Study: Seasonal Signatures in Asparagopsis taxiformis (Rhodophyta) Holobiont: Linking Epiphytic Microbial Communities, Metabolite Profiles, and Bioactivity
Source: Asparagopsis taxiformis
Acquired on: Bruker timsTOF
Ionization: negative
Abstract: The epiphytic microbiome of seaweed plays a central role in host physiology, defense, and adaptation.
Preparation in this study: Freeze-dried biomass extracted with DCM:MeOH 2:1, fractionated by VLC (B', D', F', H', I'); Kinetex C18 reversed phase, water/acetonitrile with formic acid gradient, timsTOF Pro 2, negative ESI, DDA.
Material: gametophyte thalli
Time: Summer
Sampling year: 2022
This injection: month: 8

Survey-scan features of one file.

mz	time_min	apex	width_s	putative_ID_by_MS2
392.316	9.64	7.4e3	8
409.299	9.64	5.8e3	8
545.261	9.64	5.8e3	8
581.202	9.67	1.5e4	6
535.196	9.67	1.2e4	8
567.390	9.67	1.1e4	11
579.222	9.67	1.1e4	8
595.217	9.67	9.0e3	8
625.227	9.67	8.4e3	8
157.123	9.67	7.5e3	13
571.172	9.67	7.5e3	6
615.199	9.67	6.5e3	8
187.877	9.67	6.0e3	8
583.199	9.67	5.6e3	8
617.196	9.67	4.6e3	8
854.840	9.67	4.3e3	9
295.264	9.70	1.6e5	13
339.327	9.70	1.5e4	13
561.419	9.73	8.8e3	9
680.318	9.73	4.5e3	23
700.324	9.76	1.0e5	17
369.301	9.76	2.3e4	8
516.288	9.76	1.5e4	17
640.303	9.76	1.3e4	15
496.282	9.76	6.8e3	15
686.308	9.80	1.6e5	17
493.390	9.80	8.3e3	8
784.901	9.80	7.2e3	11
476.276	9.80	6.7e3	17
556.301	9.80	5.1e3	15
786.900	9.80	4.7e3	9
822.876	9.80	4.4e3	8
658.277	9.83	3.4e4	11
672.293	9.83	2.4e4	11
416.353	9.83	1.5e4	8
527.395	9.83	1.0e4	8	C30H55O7-
479.340	9.83	9.2e3	8
462.359	9.83	8.7e3	8
493.354	9.83	8.1e3	6
443.364	9.83	6.0e3	8
653.247	9.83	5.6e3	9
489.370	9.83	4.9e3	8
488.257	9.83	4.5e3	11
405.037	9.83	4.3e3	15
612.273	9.83	4.3e3	9
391.021	9.83	4.2e3	15
473.282	9.86	9.9e3	9
365.343	9.86	9.4e3	11
575.435	9.89	1.8e4	7
283.264	9.92	2.0e6	7
613.560	9.92	4.6e4	9
757.656	9.92	7.2e3	7
578.227	9.92	4.5e3	13
505.390	9.95	9.4e3	11
383.353	9.95	6.9e3	9
605.283	9.98	1.8e4	9
619.297	9.98	7.6e3	9
463.343	9.98	5.0e3	11
578.271	9.98	4.9e3	9
559.277	9.98	4.5e3	9
477.359	10.01	8.2e3	8
605.238	10.01	6.4e3	15
309.280	10.05	4.9e4	11
445.370	10.05	2.1e4	11
421.344	10.05	1.5e4	8
663.313	10.05	6.8e3	8
394.333	10.05	5.3e3	8
589.451	10.11	5.4e3	9
507.406	10.14	2.6e4	11
493.390	10.14	7.1e3	9
441.263	10.14	5.1e3	64
196.843	10.14	4.7e3	122
447.360	10.17	3.1e4	6
609.233	10.17	2.3e4	9
112.986	10.17	2.1e4	111
434.364	10.17	1.5e4	6
420.349	10.17	1.4e4	6
451.293	10.17	1.3e4	119
623.249	10.17	1.2e4	9
461.375	10.17	1.1e4	6
437.331	10.17	1.1e4	8
784.903	10.17	7.9e3	8
188.906	10.17	7.6e3	9
464.375	10.17	6.6e3	8
395.389	10.17	6.5e3	32
876.838	10.17	6.5e3	8
138.940	10.17	6.4e3	45
607.252	10.17	6.1e3	8
187.877	10.17	6.1e3	9
569.172	10.17	5.5e3	6
720.296	10.17	5.2e3	11
786.900	10.17	5.2e3	8
328.286	10.17	4.4e3	9
563.228	10.20	1.7e4	9
749.019	10.20	1.5e4	6
751.016	10.20	1.2e4	6
124.924	10.20	1.1e4	32
688.998	10.20	9.8e3	6
599.204	10.20	8.0e3	9
140.938	10.20	6.1e3	47
601.202	10.20	4.8e3	9
832.323	10.20	4.7e3	34
405.286	10.23	9.8e3	68
126.922	10.23	8.9e3	45
335.296	10.23	4.8e3	9
311.296	10.27	6.7e4	9
667.263	10.27	7.6e3	8
216.833	10.27	6.2e3	142
653.248	10.27	5.8e3	8
214.835	10.27	4.4e3	108
451.343	10.27	4.4e3	11
389.309	10.30	2.4e5	77
670.508	10.30	6.5e3	8
407.317	10.30	5.0e3	8
697.407	10.33	8.3e3	6
407.353	10.33	5.5e3	8
686.308	10.36	8.2e4	15
701.328	10.36	1.7e4	17
375.294	10.39	9.6e4	73
297.280	10.42	6.5e4	9
655.422	10.42	3.2e4	8
323.296	10.42	1.0e4	15
664.490	10.42	4.5e3	97
491.374	10.45	1.3e4	9
329.288	10.49	9.8e4	45
493.390	10.49	5.6e3	17
365.265	10.49	4.4e3	54
682.334	10.52	7.3e3	11
668.318	10.55	1.0e4	11
645.477	10.55	9.6e3	9
479.375	10.55	6.7e3	7
475.185	10.55	5.4e3	5
607.458	10.58	1.0e4	19
621.474	10.58	9.5e3	22
477.358	10.58	5.0e3	17
653.460	10.64	1.9e4	48
326.271	10.67	1.3e4	11
581.526	10.67	4.2e3	19
659.492	10.70	7.2e3	11
695.428	10.70	4.7e3	8
729.626	10.74	7.2e3	54
196.902	10.74	6.0e3	34
711.423	10.74	5.7e3	6
769.548	10.74	5.1e3	15
701.594	10.77	5.1e5	57
509.362	10.77	1.1e5	79
533.352	10.77	5.3e4	59
535.407	10.77	3.3e4	59
587.340	10.77	2.1e4	72
654.303	10.77	1.9e4	19
495.324	10.77	1.3e4	9
595.376	10.77	6.1e3	57
162.982	10.77	5.0e3	6
718.315	10.80	1.2e6	15
704.299	10.80	5.6e5	17
713.438	10.80	2.3e4	9
551.363	10.80	1.8e4	61
481.307	10.80	8.5e3	9
721.500	10.80	5.1e3	26
534.177	10.80	4.8e3	8
312.291	10.83	2.8e5	15
677.550	10.83	2.0e5	52
694.271	10.83	1.2e5	15
641.573	10.83	1.1e5	57
336.328	10.83	6.0e4	8
423.028	10.83	5.8e4	15
239.078	10.83	3.9e4	88
1175.776	10.83	1.9e4	17
396.349	10.83	1.7e4	8
598.275	10.83	1.5e4	15
409.012	10.83	1.3e4	19
476.387	10.83	1.1e4	74
623.453	10.83	9.3e3	9
963.446	10.83	8.6e3	21
953.418	10.83	7.1e3	19
578.269	10.83	6.3e3	17
597.313	10.83	6.3e3	11
638.288	10.83	4.8e3	15
977.462	10.86	1.0e4	21
655.457	10.86	7.5e3	71
611.329	10.86	6.9e3	74
718.597	10.86	5.3e3	37
821.646	10.86	4.3e3	55
536.408	10.89	8.8e3	59
549.384	10.89	6.1e3	80
655.305	10.89	5.3e3	19
597.368	10.89	5.0e3	54
221.067	10.89	4.6e3	75
561.438	10.89	4.3e3	54
473.385	10.92	3.4e5	70
533.406	10.92	2.5e5	57
791.544	10.92	5.5e4	26
593.374	10.92	2.9e4	61
462.359	10.92	2.8e4	8
534.354	10.92	2.3e4	57
365.164	10.92	1.6e4	81
380.714	10.92	1.2e4	49
484.306	10.92	1.2e4	8
552.365	10.92	8.4e3	57
509.262	10.92	5.6e3	119
737.470	10.92	4.6e3	57
501.417	10.92	4.2e3	64
815.589	10.95	2.1e5	22
801.573	10.95	1.4e5	23
617.482	10.95	1.1e5	84
305.198	10.95	6.8e4	82
785.670	10.95	2.9e4	78
835.558	10.95	2.0e4	11
755.567	10.95	1.4e4	26
821.542	10.95	1.4e4	11
505.390	10.95	1.0e4	8
547.422	10.95	9.1e3	93
677.449	10.95	8.4e3	48
811.513	10.95	5.5e3	9
241.075	10.95	5.4e3	74
491.374	10.95	5.1e3	11
449.295	10.99	6.8e4	103
662.328	10.99	1.1e4	9
648.312	10.99	1.0e4	9
668.318	10.99	8.3e3	11
445.333	10.99	5.9e3	9
723.455	10.99	4.8e3	101
519.391	11.02	3.5e5	102
915.599	11.02	1.7e5	7
493.390	11.02	8.4e4	7
961.604	11.02	3.5e4	7
951.575	11.02	3.0e4	7
579.358	11.02	2.7e4	97
479.374	11.02	2.4e4	7
913.582	11.02	8.0e3	5
663.488	11.02	7.7e3	101
1033.534	11.02	5.4e3	5
351.203	11.02	4.5e3	125
311.296	11.05	1.1e5	8
873.503	11.05	1.7e4	22
158.939	11.05	8.2e3	45
130.944	11.08	1.7e4	42
161.101	11.08	8.8e3	30
307.196	11.08	6.1e3	88
681.624	11.08	5.7e3	34
740.641	11.08	5.5e3	36
709.407	11.08	4.4e3	7
116.929	11.10	1.1e6	41
687.579	11.10	5.2e5	86
117.929	11.10	1.2e5	41
114.934	11.10	5.3e4	43
337.312	11.10	3.5e4	8
118.927	11.10	3.4e4	38
715.610	11.10	1.1e4	83
716.604	11.10	1.0e4	61
726.626	11.10	7.6e3	29
115.921	11.10	5.5e3	71
172.843	11.10	5.1e3	67
242.790	11.10	4.3e3	9
529.463	11.13	2.3e4	29
463.343	11.13	6.8e3	9
759.509	11.13	5.6e3	31
182.989	11.13	4.3e3	173
623.453	11.15	2.0e4	9
680.620	11.15	1.1e4	36
353.343	11.15	8.1e3	11
831.675	11.15	7.7e3	91
434.309	11.18	1.0e4	7
364.323	11.18	5.5e3	6
717.605	11.18	5.0e3	63
100.934	11.20	3.3e4	71
100.926	11.20	7.6e3	38
483.325	11.23	3.5e4	8
473.296	11.23	2.4e4	7
437.320	11.23	5.3e3	8
481.333	11.25	1.0e4	7
460.344	11.28	3.3e4	6
282.281	11.28	3.3e4	9
483.348	11.28	1.6e4	8
676.279	11.28	1.2e4	10
672.274	11.28	7.1e3	9
640.303	11.28	6.5e3	12
476.277	11.28	4.9e3	10
185.061	11.28	4.8e3	6
686.309	11.31	2.1e5	10
700.325	11.31	1.1e5	10
516.288	11.31	7.9e3	12
495.325	11.33	8.7e3	9
505.390	11.41	5.0e3	8
491.375	11.41	4.8e3	8
497.341	11.43	6.8e4	8
483.325	11.43	4.1e4	7
437.320	11.43	8.1e3	7
445.369	11.43	4.1e3	8
196.902	11.45	8.7e3	65
591.463	11.47	6.2e3	19
461.364	11.49	8.2e3	6
605.479	11.50	4.2e3	21
238.913	11.54	8.9e3	25
198.898	11.55	1.2e4	41
236.917	11.58	1.1e4	26
841.604	11.58	5.3e3	35
118.925	11.67	4.8e4	13
119.924	11.67	5.9e3	12
318.885	11.67	4.7e3	16
200.893	11.69	3.9e4	15
122.970	11.69	3.0e4	11
216.854	11.69	1.4e4	42
360.840	11.69	4.4e3	10
278.871	11.71	1.5e4	16
277.875	11.71	9.4e3	22
201.893	11.71	6.7e3	14
178.945	11.71	6.5e3	17
174.887	11.71	5.2e3	20
511.182	11.71	4.9e3	13
180.941	11.71	4.9e3	17
418.811	11.71	4.4e3	15
276.875	11.73	4.6e4	20
135.895	11.73	1.4e4	21
132.900	11.73	6.2e3	21
416.815	11.73	5.1e3	19
134.895	11.75	1.2e5	22
136.892	11.75	4.2e4	24
226.831	11.77	1.3e4	32
256.847	11.77	6.5e3	17
137.892	11.79	4.7e3	22
274.880	11.86	4.9e3	18
246.898	11.95	4.3e3	16
352.861	11.97	4.6e3	24
178.903	12.08	5.5e3	55
194.906	12.10	4.8e4	83
176.895	12.14	5.9e3	64
195.906	12.16	8.5e3	68
456.804	12.16	4.9e3	34
284.868	12.19	5.1e3	44
390.832	12.19	4.2e3	34
400.868	12.21	2.2e4	34
440.861	12.21	1.1e4	30
138.911	12.21	6.0e3	57
272.884	12.21	5.8e3	87
100.986	12.21	5.7e3	63
334.897	12.22	2.2e4	40
206.950	12.22	1.2e4	52
506.833	12.22	7.3e3	32
144.976	12.22	5.1e3	63
350.840	12.22	4.5e3	42
188.940	12.24	2.3e4	56
294.904	12.24	1.5e4	43
244.875	12.24	8.8e3	52
347.887	12.24	4.3e3	24
612.798	12.26	4.8e3	27
141.017	12.26	4.8e3	123
228.932	12.28	1.7e4	48
312.915	12.28	9.5e3	44
239.078	13.72	3.5e4	11
261.060	13.72	7.6e3	12
221.067	13.72	5.3e3	11
301.052	13.72	5.1e3	10
339.003	13.72	4.1e3	10
293.176	13.74	4.6e4	6	C17H25O4-
236.106	13.74	1.6e4	7
220.147	13.74	6.0e3	6
221.155	13.76	9.7e3	7
244.875	13.84	7.8e3	44
156.921	13.91	4.2e3	48
178.903	13.92	6.1e3	45
277.184	13.92	4.8e3	8
235.122	13.94	8.5e3	5
221.155	13.94	6.8e3	7
138.911	14.00	7.5e3	46
339.200	14.17	4.6e3	7
365.164	14.35	1.0e4	32
100.934	14.39	4.4e3	35
305.198	14.42	2.8e4	35
389.309	14.44	1.6e4	35
408.268	14.44	7.9e3	37
641.573	14.44	5.7e3	32
473.385	14.46	1.3e4	31
329.289	14.48	1.6e4	34
509.362	14.48	7.1e3	28
444.245	14.48	4.2e3	25
677.550	14.49	8.5e3	30
533.406	14.49	6.5e3	32
445.240	14.49	5.2e3	29
390.312	14.49	4.8e3	31
679.548	14.49	4.3e3	28
407.266	14.53	2.7e4	35
690.284	14.53	9.5e3	31
701.594	14.53	8.7e3	33
718.315	14.53	4.4e3	37
443.242	14.55	1.1e4	28
467.287	14.56	6.2e3	38
678.552	14.56	4.8e3	28
134.895	14.60	1.5e4	49
136.892	14.62	5.2e3	53
205.160	14.63	4.6e4	7
227.202	14.72	2.1e4	6
